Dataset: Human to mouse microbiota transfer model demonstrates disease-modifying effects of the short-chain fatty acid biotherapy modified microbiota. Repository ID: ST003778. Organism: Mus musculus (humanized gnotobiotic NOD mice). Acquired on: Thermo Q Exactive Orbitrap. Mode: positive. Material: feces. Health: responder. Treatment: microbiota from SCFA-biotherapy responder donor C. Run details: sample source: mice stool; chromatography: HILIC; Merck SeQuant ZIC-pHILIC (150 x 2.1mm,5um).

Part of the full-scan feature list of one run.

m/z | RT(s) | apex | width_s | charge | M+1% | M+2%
362.1074 | 614 | 1.9e6 | 15 | - | - | -
566.1593 | 614 | 1.7e6 | 26 | - | - | -
275.1971 | 614 | 1.5e6 | 15 | - | - | -
541.1568 | 614 | 1.3e6 | 15 | - | - | -
399.1761 | 614 | 1.1e6 | 20 | - | - | -
295.1656 | 614 | 1.0e6 | 15 | - | - | -
216.1344 | 614 | 1.0e6 | 26 | - | - | -
245.1499 | 615 | 5.0e6 | 15 | - | - | -
294.1194 | 615 | 2.4e6 | 23 | - | - | -
113.0477 | 615 | 2.2e6 | 15 | - | - | -
452.1650 | 615 | 1.8e6 | 28 | - | - | -
542.2565 | 615 | 1.3e6 | 9 | - | - | -
328.1417 | 615 | 1.2e6 | 6 | - | - | -
238.0941 | 615 | 1.1e6 | 23 | - | - | -
276.1080 | 616 | 1.7e6 | 8 | - | - | -
329.1467 | 616 | 1.6e6 | 16 | - | - | -
226.1187 | 616 | 1.5e6 | 15 | - | - | -
247.0798 | 616 | 1.4e6 | 23 | - | - | -
491.2516 | 616 | 1.3e6 | 14 | - | - | -
306.1183 | 616 | 1.3e6 | 26 | - | - | -
204.1617 | 616 | 1.1e6 | 11 | - | - | -
358.1972 | 616 | 9.9e5 | 25 | - | - | -
208.0971 | 617 | 2.8e6 | 15 | - | - | -
173.0923 | 617 | 1.1e6 | 24 | - | - | -
477.1708 | 617 | 9.7e5 | 8 | - | - | -
453.1601 | 618 | 4.7e6 | 15 | 1 | 18 | -
565.1561 | 618 | 4.4e6 | 22 | - | - | -
266.1868 | 618 | 2.7e6 | 22 | - | - | -
218.0928 | 618 | 2.4e6 | 16 | - | - | -
112.0588 | 618 | 1.5e6 | 5 | - | - | -
341.2627 | 618 | 1.4e6 | 20 | - | - | -
310.1408 | 618 | 1.2e6 | 5 | - | - | -
431.1785 | 619 | 5.2e6 | 15 | 1 | 29 | -
296.1497 | 619 | 4.2e6 | 18 | - | - | -
231.0975 | 619 | 3.2e6 | 25 | - | - | -
222.0882 | 619 | 2.9e6 | 25 | - | - | -
314.1361 | 619 | 1.4e6 | 15 | - | - | -
271.0915 | 619 | 1.2e6 | 8 | - | - | -
309.1816 | 619 | 1.1e6 | 13 | - | - | -
346.1628 | 619 | 1.0e6 | 20 | - | - | -
157.0973 | 619 | 1.0e6 | 19 | - | - | -
213.0874 | 620 | 3.1e6 | 45 | - | - | -
223.0719 | 620 | 2.4e6 | 14 | - | - | -
249.1081 | 620 | 4.6e6 | 34 | - | - | -
204.0559 | 620 | 3.6e6 | 8 | - | - | -
176.0181 | 620 | 2.3e6 | 9 | - | - | -
199.0716 | 620 | 2.2e6 | 12 | - | - | -
157.0611 | 620 | 1.8e6 | 23 | - | - | -
248.1028 | 620 | 1.5e6 | 15 | - | - | -
399.0837 | 620 | 1.3e6 | 13 | - | - | -
266.1748 | 620 | 1.2e6 | 12 | - | - | -
115.0867 | 621 | 4.5e6 | 15 | - | - | -
398.1451 | 621 | 2.0e6 | 30 | - | - | -
181.0974 | 621 | 1.5e6 | 22 | - | - | -
536.1962 | 621 | 1.4e6 | 15 | - | - | -
353.1344 | 621 | 1.3e6 | 6 | - | - | -
178.0615 | 622 | 4.5e6 | 15 | - | - | -
245.1129 | 622 | 3.3e6 | 59 | - | - | -
196.0045 | 622 | 2.1e6 | 15 | - | - | -
278.1239 | 622 | 1.7e6 | 28 | - | - | -
218.0485 | 622 | 1.3e6 | 28 | - | - | -
321.1448 | 622 | 1.3e6 | 13 | - | - | -
377.1018 | 622 | 1.1e6 | 10 | - | - | -
348.1448 | 623 | 4.9e6 | 21 | - | - | -
325.1389 | 623 | 4.5e6 | 26 | - | - | -
212.1039 | 623 | 3.8e6 | 13 | - | - | -
318.1668 | 623 | 3.7e6 | 14 | - | - | -
175.0258 | 623 | 2.6e6 | 13 | - | - | -
305.1167 | 623 | 1.9e6 | 12 | - | - | -
291.1555 | 623 | 1.6e6 | 50 | - | - | -
332.1336 | 623 | 1.2e6 | 4 | - | - | -
341.1332 | 623 | 1.2e6 | 24 | - | - | -
328.1248 | 624 | 1.8e6 | 16 | - | - | -
132.0657 | 624 | 1.6e6 | 17 | - | - | -
572.1512 | 624 | 1.4e6 | 26 | - | - | -
416.1558 | 624 | 1.3e6 | 36 | - | - | -
334.1914 | 624 | 1.3e6 | 12 | - | - | -
304.1381 | 624 | 1.0e6 | 17 | - | - | -
309.1446 | 625 | 2.6e6 | 25 | - | - | -
304.1202 | 625 | 2.4e6 | 15 | - | - | -
155.0455 | 625 | 2.4e6 | 12 | - | - | -
376.1720 | 625 | 1.4e6 | 13 | - | - | -
321.1067 | 625 | 1.3e6 | 19 | - | - | -
447.2161 | 625 | 1.3e6 | 16 | - | - | -
180.0658 | 625 | 1.1e6 | 29 | - | - | -
192.1237 | 625 | 1.1e6 | 63 | - | - | -
367.1468 | 625 | 9.8e5 | 8 | - | - | -
309.1063 | 626 | 1.8e6 | 13 | - | - | -
294.0956 | 626 | 1.8e6 | 17 | - | - | -
138.0187 | 626 | 1.7e6 | 14 | - | - | -
310.1405 | 626 | 1.7e6 | 6 | - | - | -
401.1670 | 626 | 1.6e6 | 17 | - | - | -
392.1380 | 626 | 1.6e6 | 16 | - | - | -
165.0761 | 626 | 1.5e6 | 15 | - | - | -
288.1273 | 626 | 1.4e6 | 13 | - | - | -
349.1484 | 626 | 1.4e6 | 11 | - | - | -
312.1565 | 626 | 1.3e6 | 23 | - | - | -
323.1238 | 627 | 2.9e6 | 23 | - | - | -
341.1482 | 627 | 1.7e6 | 5 | - | - | -
236.1496 | 627 | 1.6e6 | 33 | - | - | -
